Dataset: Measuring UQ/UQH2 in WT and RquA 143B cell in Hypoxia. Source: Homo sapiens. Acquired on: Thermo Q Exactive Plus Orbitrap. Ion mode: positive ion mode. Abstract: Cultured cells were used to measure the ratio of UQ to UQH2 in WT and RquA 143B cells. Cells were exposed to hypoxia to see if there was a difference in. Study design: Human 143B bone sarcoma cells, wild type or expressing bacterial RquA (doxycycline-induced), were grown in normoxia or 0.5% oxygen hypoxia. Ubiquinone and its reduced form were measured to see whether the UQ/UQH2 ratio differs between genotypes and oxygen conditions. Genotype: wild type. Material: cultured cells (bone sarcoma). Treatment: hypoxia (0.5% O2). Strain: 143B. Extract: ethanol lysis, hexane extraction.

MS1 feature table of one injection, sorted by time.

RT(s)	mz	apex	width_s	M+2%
117	630.632	7.9e4	7	-
117	863.497	6.5e4	4	-
117	876.551	6.2e4	8	-
117	796.069	4.3e4	7	-
117	807.083	3.6e4	2	-
118	772.070	5.0e4	6	-
118	785.082	4.8e4	1	-
118	852.490	4.5e4	1	-
118	873.565	4.0e4	1	-
118	775.043	3.9e4	1	-
118	905.593	3.7e4	3	-
118	846.511	6.5e4	4	-
118	637.480	3.9e4	2	-
118	637.973	3.8e4	2	-
118	728.551	4.8e4	2	-
118	728.558	7.0e4	8	-
118	797.050	3.9e4	1	-
118	791.551	6.7e4	1	-
118	888.519	5.8e4	1	-
118	804.554	6.5e4	2	-
118	835.624	5.8e4	1	-
118	738.553	5.0e4	5	-
118	760.057	4.5e4	8	-
119	801.056	5.6e4	2	-
119	802.658	9.2e4	2	-
119	786.482	9.7e4	3	-
119	772.071	6.5e4	6	-
119	751.549	4.9e4	13	-
119	868.509	3.8e4	1	-
119	780.052	8.5e4	14	-
119	846.527	6.3e4	1	-
119	889.551	5.7e4	1	-
119	636.490	5.3e4	1	-
119	805.554	5.0e4	5	-
119	803.065	4.3e4	1	-
120	664.546	1.2e5	4	-
120	801.662	1.1e5	1	-
120	772.066	5.3e4	1	-
120	855.570	4.4e4	3	-
120	793.067	5.9e4	11	-
